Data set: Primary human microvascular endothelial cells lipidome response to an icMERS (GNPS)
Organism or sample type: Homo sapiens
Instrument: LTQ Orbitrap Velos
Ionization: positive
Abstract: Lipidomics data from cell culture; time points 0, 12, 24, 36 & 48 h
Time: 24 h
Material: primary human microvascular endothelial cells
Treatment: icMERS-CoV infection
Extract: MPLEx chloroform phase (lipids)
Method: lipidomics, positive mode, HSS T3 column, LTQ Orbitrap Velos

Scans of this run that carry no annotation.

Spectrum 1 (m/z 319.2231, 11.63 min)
mz=137.132 int=4
mz=149.087 int=4
mz=151.129 int=3
mz=179.161 int=4
mz=197.144 int=18
mz=207.105 int=7
mz=217.211 int=3
mz=221.179 int=33
mz=249.121 int=100
mz=249.944 int=3
mz=263.104 int=27
mz=273.232 int=4
mz=283.249 int=3
mz=291.306 int=9
mz=301.237 int=32

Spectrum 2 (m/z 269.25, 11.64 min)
mz=109.119 int=31
mz=123.159 int=28
mz=127.090 int=37
mz=137.137 int=25
mz=163.146 int=11
mz=167.170 int=4
mz=177.167 int=8
mz=181.196 int=3
mz=191.203 int=13
mz=193.222 int=5
mz=205.239 int=3
mz=209.195 int=4
mz=213.201 int=4
mz=223.227 int=6
mz=233.246 int=100
mz=251.201 int=67

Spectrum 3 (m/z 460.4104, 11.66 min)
mz=140.110 int=11
mz=321.264 int=27
mz=347.408 int=7
mz=348.310 int=100
mz=349.332 int=6
mz=442.383 int=4
mz=443.303 int=8

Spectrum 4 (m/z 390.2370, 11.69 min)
mz=223.024 int=4
mz=306.192 int=100
mz=307.126 int=17
mz=362.216 int=6

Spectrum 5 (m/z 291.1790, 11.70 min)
mz=123.025 int=4
mz=149.180 int=10
mz=151.066 int=24
mz=165.094 int=4
mz=169.153 int=28
mz=179.031 int=34
mz=193.188 int=3
mz=205.262 int=4
mz=215.220 int=3
mz=235.096 int=100
mz=245.210 int=5
mz=249.273 int=7
mz=255.317 int=4
mz=273.240 int=61

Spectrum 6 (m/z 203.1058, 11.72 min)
mz=135.080 int=3
mz=161.096 int=62
mz=175.075 int=2
mz=175.111 int=16
mz=203.106 int=100

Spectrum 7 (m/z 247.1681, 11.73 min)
mz=107.085 int=1
mz=125.096 int=3
mz=135.080 int=3
mz=149.059 int=7
mz=149.096 int=3
mz=151.075 int=1
mz=159.080 int=2
mz=161.096 int=1
mz=163.075 int=3
mz=163.111 int=6
mz=173.096 int=3
mz=175.111 int=2
mz=177.090 int=31
mz=187.111 int=2
mz=189.127 int=1
mz=191.106 int=19
mz=200.119 int=1
mz=201.127 int=6
mz=203.142 int=4
mz=205.121 int=1
mz=219.138 int=2
mz=229.158 int=14
mz=247.168 int=100

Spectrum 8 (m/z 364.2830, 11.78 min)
mz=133.134 int=4
mz=149.196 int=10
mz=157.124 int=5
mz=206.821 int=4
mz=222.188 int=4
mz=226.249 int=5
mz=233.272 int=6
mz=234.245 int=7
mz=246.278 int=14
mz=248.293 int=9
mz=251.266 int=6
mz=253.273 int=6
mz=262.323 int=8
mz=263.183 int=4
mz=264.234 int=5
mz=286.326 int=4
mz=290.300 int=7
mz=291.231 int=16
mz=294.222 int=4
mz=295.293 int=5
mz=303.271 int=6
mz=304.357 int=17
mz=305.230 int=8
mz=306.269 int=16
mz=307.359 int=16
mz=308.174 int=5
mz=319.332 int=46
mz=328.373 int=6
mz=332.345 int=12
mz=334.380 int=9
mz=336.397 int=4
mz=345.355 int=6
mz=346.279 int=100
mz=347.266 int=87
mz=349.214 int=4
mz=356.236 int=4

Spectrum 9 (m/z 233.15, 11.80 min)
mz=107.142 int=8
mz=109.093 int=11
mz=121.112 int=6
mz=123.153 int=11
mz=135.072 int=74
mz=137.138 int=10
mz=149.098 int=59
mz=159.137 int=4
mz=161.136 int=5
mz=163.102 int=100
mz=173.175 int=5
mz=175.159 int=11
mz=177.143 int=77
mz=187.082 int=10
mz=189.139 int=7
mz=191.232 int=26
mz=205.137 int=30
mz=215.127 int=71

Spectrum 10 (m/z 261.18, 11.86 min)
mz=135.138 int=10
mz=139.176 int=6
mz=149.139 int=25
mz=163.123 int=11
mz=173.174 int=3
mz=175.170 int=5
mz=177.140 int=16
mz=187.145 int=15
mz=189.210 int=8
mz=191.111 int=70
mz=201.226 int=8
mz=203.147 int=24
mz=205.126 int=32
mz=215.151 int=12
mz=217.265 int=8
mz=219.185 int=7
mz=233.200 int=14
mz=243.194 int=100

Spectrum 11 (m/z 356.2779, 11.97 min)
mz=227.061 int=100
mz=233.107 int=4
mz=234.088 int=7
mz=311.340 int=5
mz=320.235 int=7
mz=338.268 int=19
mz=339.163 int=73

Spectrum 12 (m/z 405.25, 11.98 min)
mz=169.121 int=6
mz=170.163 int=20
mz=303.210 int=100
mz=349.176 int=3
mz=375.263 int=81
mz=387.317 int=6

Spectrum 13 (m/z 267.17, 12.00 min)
mz=98.988 int=8
mz=155.009 int=21
mz=209.179 int=7
mz=211.071 int=100
mz=231.180 int=9
mz=249.214 int=22

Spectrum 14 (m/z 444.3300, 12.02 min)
mz=121.064 int=33
mz=133.086 int=53
mz=147.080 int=6
mz=165.091 int=49
mz=177.112 int=11
mz=209.117 int=25
mz=227.127 int=7
mz=233.189 int=18
mz=271.153 int=7
mz=277.215 int=30
mz=315.179 int=100
mz=427.304 int=10

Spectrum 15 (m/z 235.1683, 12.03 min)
mz=95.085 int=2
mz=97.101 int=5
mz=109.101 int=1
mz=111.116 int=2
mz=113.059 int=1
mz=119.085 int=1
mz=123.044 int=5
mz=123.080 int=1
mz=123.117 int=1
mz=133.064 int=1
mz=133.101 int=2
mz=135.080 int=2
mz=137.059 int=6
mz=137.096 int=1
mz=139.075 int=1
mz=147.080 int=3
mz=149.059 int=1
mz=149.096 int=1
mz=151.075 int=17
mz=151.112 int=1
mz=161.096 int=5
mz=163.112 int=1
mz=165.091 int=22
mz=165.128 int=1
mz=175.111 int=4
mz=175.147 int=1
mz=177.127 int=1
mz=179.106 int=12
mz=179.142 int=1
mz=189.127 int=1
mz=189.163 int=2
mz=193.122 int=5
mz=193.158 int=1
mz=207.174 int=4
mz=217.158 int=8
mz=235.169 int=100

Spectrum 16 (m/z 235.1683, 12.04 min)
mz=83.099 int=24
mz=97.102 int=47
mz=113.131 int=5
mz=123.085 int=11
mz=133.128 int=3
mz=135.141 int=7
mz=137.071 int=16
mz=139.086 int=3
mz=147.106 int=6
mz=149.100 int=9
mz=151.088 int=60
mz=161.118 int=13
mz=163.203 int=4
mz=165.082 int=100
mz=167.198 int=4
mz=175.116 int=13
mz=177.181 int=8
mz=179.097 int=69
mz=189.157 int=14
mz=193.116 int=28
mz=199.214 int=4
mz=207.177 int=27
mz=217.165 int=92

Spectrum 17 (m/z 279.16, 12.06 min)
mz=123.129 int=3
mz=149.016 int=31
mz=195.173 int=3
mz=205.054 int=100
mz=221.209 int=4
mz=223.125 int=6
mz=233.268 int=3
mz=243.218 int=5
mz=261.230 int=32

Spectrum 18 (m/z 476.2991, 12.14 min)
mz=173.135 int=4
mz=191.086 int=100
mz=235.094 int=5
mz=309.151 int=14
mz=403.181 int=4
mz=419.983 int=4
mz=441.245 int=4
mz=459.167 int=88

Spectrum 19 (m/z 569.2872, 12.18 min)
mz=135.031 int=25
mz=173.081 int=4
mz=265.103 int=15
mz=283.192 int=6
mz=285.158 int=53
mz=325.179 int=51
mz=327.197 int=22
mz=457.246 int=6
mz=486.427 int=7
mz=497.189 int=9
mz=497.991 int=3
mz=509.414 int=3
mz=551.424 int=6
mz=552.490 int=5
mz=560.472 int=100
mz=561.430 int=6

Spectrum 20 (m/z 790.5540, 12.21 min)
mz=133.085 int=15
mz=227.200 int=100
mz=605.548 int=23

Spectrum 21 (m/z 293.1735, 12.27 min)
mz=109.101 int=17
mz=121.028 int=4
mz=149.059 int=55
mz=209.116 int=2
mz=237.112 int=5
mz=293.173 int=100

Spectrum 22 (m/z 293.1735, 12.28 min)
mz=109.126 int=100
mz=127.116 int=69
mz=149.083 int=55
mz=165.147 int=6
mz=167.106 int=13
mz=181.129 int=4
mz=191.227 int=5
mz=193.227 int=3
mz=195.145 int=3
mz=209.149 int=6
mz=211.262 int=4
mz=219.212 int=6
mz=223.272 int=4
mz=235.218 int=4
mz=237.190 int=45
mz=247.198 int=6
mz=249.240 int=3
mz=257.214 int=11
mz=265.165 int=6
mz=275.249 int=78

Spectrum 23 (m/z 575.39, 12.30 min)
mz=515.320 int=22
mz=558.314 int=100
mz=559.355 int=19

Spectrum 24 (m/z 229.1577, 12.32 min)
mz=107.085 int=2
mz=135.080 int=4
mz=145.064 int=2
mz=159.080 int=9
mz=172.088 int=3
mz=173.095 int=17
mz=173.132 int=2
mz=187.111 int=7
mz=200.119 int=6
mz=201.092 int=1
mz=201.127 int=37
mz=214.135 int=1
mz=229.158 int=100

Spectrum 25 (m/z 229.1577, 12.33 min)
mz=85.038 int=5
mz=91.129 int=3
mz=95.050 int=7
mz=107.107 int=7
mz=121.128 int=3
mz=135.156 int=6
mz=137.139 int=5
mz=147.144 int=9
mz=149.018 int=3
mz=157.098 int=5
mz=159.087 int=16
mz=167.208 int=9
mz=169.147 int=22
mz=171.195 int=19
mz=173.128 int=58
mz=183.102 int=15
mz=185.067 int=16
mz=187.175 int=62
mz=191.147 int=5
mz=193.216 int=13
mz=194.176 int=23
mz=201.056 int=54
mz=211.243 int=100
mz=212.157 int=41

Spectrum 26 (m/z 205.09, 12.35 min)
mz=109.150 int=18
mz=111.141 int=8
mz=119.149 int=3
mz=123.150 int=17
mz=135.164 int=100
mz=137.121 int=6
mz=147.167 int=12
mz=149.109 int=94
mz=159.158 int=9
mz=161.210 int=7
mz=187.148 int=53
mz=187.925 int=5

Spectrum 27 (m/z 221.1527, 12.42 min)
mz=99.080 int=1
mz=107.049 int=2
mz=119.049 int=2
mz=121.065 int=1
mz=123.044 int=2
mz=123.080 int=1
mz=133.064 int=4
mz=135.080 int=4
mz=137.059 int=3
mz=147.080 int=10
mz=149.059 int=1
mz=149.096 int=8
mz=151.075 int=17
mz=151.112 int=1
mz=161.096 int=3
mz=163.111 int=1
mz=165.054 int=2
mz=165.091 int=9
mz=175.111 int=6
mz=177.127 int=2
mz=179.106 int=3
mz=193.122 int=5
mz=203.143 int=7
mz=203.179 int=1
mz=221.153 int=100

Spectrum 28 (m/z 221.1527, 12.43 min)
mz=81.101 int=5
mz=99.119 int=11
mz=121.147 int=4
mz=133.140 int=9
mz=137.176 int=10
mz=147.152 int=5
mz=149.143 int=32
mz=151.136 int=45
mz=161.110 int=7
mz=165.173 int=41
mz=177.110 int=21
mz=193.232 int=11
mz=203.162 int=100
mz=221.152 int=51

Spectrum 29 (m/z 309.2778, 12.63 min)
mz=95.085 int=42
mz=97.101 int=13
mz=107.085 int=13
mz=109.101 int=100
mz=111.117 int=14
mz=113.059 int=16
mz=119.085 int=15
mz=121.101 int=28
mz=123.080 int=14
mz=123.117 int=52
mz=125.096 int=12
mz=127.112 int=9
mz=133.101 int=11
mz=135.080 int=46
mz=135.117 int=20
mz=137.096 int=17
mz=137.132 int=30
mz=149.059 int=10
mz=149.132 int=29
mz=151.112 int=9
mz=151.148 int=33
mz=155.107 int=11
mz=163.148 int=17
mz=165.163 int=10
mz=167.143 int=7
mz=175.148 int=8
mz=177.163 int=11
mz=181.158 int=7
mz=189.164 int=10
mz=195.137 int=13
mz=197.150 int=14
mz=221.116 int=22
mz=233.225 int=10
mz=253.144 int=7
mz=291.231 int=13
mz=309.273 int=20

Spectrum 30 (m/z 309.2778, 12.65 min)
mz=109.095 int=11
mz=123.111 int=7
mz=135.165 int=5
mz=149.157 int=7
mz=151.109 int=14
mz=163.209 int=4
mz=165.192 int=4
mz=177.200 int=4
mz=195.170 int=5
mz=207.206 int=4
mz=221.146 int=4
mz=249.211 int=3
mz=251.305 int=5
mz=253.147 int=7
mz=263.273 int=4
mz=273.277 int=26
mz=277.305 int=4
mz=291.281 int=100
mz=292.271 int=3

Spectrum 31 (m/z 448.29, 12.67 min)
mz=290.193 int=5
mz=342.247 int=4
mz=390.219 int=100
mz=393.060 int=3
mz=403.318 int=4
mz=430.406 int=13
mz=431.298 int=16
mz=439.791 int=16

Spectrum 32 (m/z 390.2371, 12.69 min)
mz=223.143 int=4
mz=306.211 int=100
mz=307.175 int=16
mz=362.270 int=5

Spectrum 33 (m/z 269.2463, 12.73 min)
mz=91.054 int=15
mz=95.085 int=35
mz=97.101 int=17
mz=100.988 int=6
mz=107.085 int=13
mz=109.101 int=100
mz=111.116 int=27
mz=119.085 int=12
mz=121.101 int=21
mz=123.116 int=93
mz=125.096 int=9
mz=125.132 int=8
mz=127.111 int=34
mz=135.117 int=29
mz=137.132 int=54
mz=141.126 int=6
mz=147.080 int=26
mz=149.059 int=16
mz=149.132 int=44
mz=151.148 int=27
mz=155.143 int=5
mz=163.148 int=39
mz=165.164 int=16
mz=167.143 int=8
mz=177.163 int=24
mz=191.106 int=11
mz=191.179 int=48
mz=193.195 int=19
mz=209.153 int=9
mz=209.191 int=5
mz=223.205 int=5
mz=233.226 int=42
mz=251.145 int=7
mz=251.200 int=12
mz=251.237 int=7
mz=269.246 int=81

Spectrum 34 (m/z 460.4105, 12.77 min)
mz=140.092 int=12
mz=227.148 int=4
mz=321.236 int=26
mz=347.311 int=6
mz=348.276 int=100
mz=349.311 int=11
mz=404.220 int=7
mz=415.158 int=5
mz=442.325 int=9
mz=443.289 int=30

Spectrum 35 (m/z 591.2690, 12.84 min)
mz=235.142 int=4
mz=277.250 int=4
mz=461.274 int=8
mz=462.226 int=3
mz=519.176 int=8
mz=560.700 int=3
mz=572.718 int=6
mz=573.453 int=67
mz=574.415 int=100
mz=582.260 int=96
mz=582.922 int=25

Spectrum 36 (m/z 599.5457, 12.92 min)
mz=140.114 int=4
mz=348.303 int=4
mz=460.445 int=56
mz=461.450 int=6
mz=486.515 int=11
mz=487.463 int=100
mz=488.449 int=10
mz=581.433 int=4

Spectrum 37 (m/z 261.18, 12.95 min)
mz=133.177 int=3
mz=135.058 int=11
mz=139.136 int=8
mz=149.152 int=21
mz=151.146 int=3
mz=163.093 int=10
mz=173.102 int=3
mz=175.211 int=6
mz=177.076 int=31
mz=187.104 int=9
mz=191.120 int=100
mz=201.178 int=7
mz=203.251 int=12
mz=205.084 int=20
mz=215.256 int=7
mz=217.239 int=8
mz=219.253 int=5
mz=233.167 int=8
mz=243.224 int=76
mz=261.181 int=66

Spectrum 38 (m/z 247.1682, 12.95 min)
mz=107.049 int=3
mz=107.085 int=3
mz=109.101 int=2
mz=121.064 int=2
mz=121.101 int=3
mz=124.087 int=2
mz=125.096 int=4
mz=135.080 int=12
mz=135.117 int=3
mz=145.064 int=2
mz=147.080 int=3
mz=149.059 int=19
mz=149.096 int=8
mz=149.132 int=2
mz=151.075 int=2
mz=159.080 int=5
mz=161.096 int=3
mz=163.075 int=6
mz=163.111 int=20
mz=163.148 int=3
mz=173.096 int=9
mz=175.111 int=3
mz=177.090 int=20
mz=177.127 int=2
mz=177.163 int=3
mz=187.111 int=5
mz=189.127 int=3
mz=191.106 int=26
mz=191.178 int=3
mz=200.119 int=2
mz=201.127 int=11
mz=203.143 int=3
mz=205.122 int=3
mz=219.137 int=6
mz=229.158 int=17
mz=247.168 int=100

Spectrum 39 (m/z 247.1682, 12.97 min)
mz=107.139 int=22
mz=109.135 int=5
mz=123.159 int=5
mz=124.127 int=8
mz=135.104 int=14
mz=137.167 int=5
mz=149.133 int=29
mz=151.109 int=8
mz=163.175 int=28
mz=165.176 int=4
mz=175.163 int=6
mz=177.102 int=47
mz=191.161 int=71
mz=203.156 int=10
mz=205.248 int=12
mz=219.144 int=17
mz=229.208 int=100

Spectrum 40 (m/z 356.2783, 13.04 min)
mz=95.085 int=3
mz=109.101 int=4
mz=121.064 int=59
mz=123.117 int=4
mz=133.086 int=22
mz=139.074 int=5
mz=149.059 int=11
mz=150.062 int=8
mz=165.091 int=80
mz=183.099 int=5
mz=189.986 int=3
mz=209.116 int=5
mz=227.127 int=100
mz=231.077 int=3
mz=233.118 int=10
mz=234.120 int=25
mz=251.979 int=4
mz=279.957 int=3
mz=286.007 int=4
mz=288.141 int=6
mz=296.293 int=5
mz=317.905 int=3
mz=320.255 int=27
mz=338.269 int=6
mz=338.306 int=6
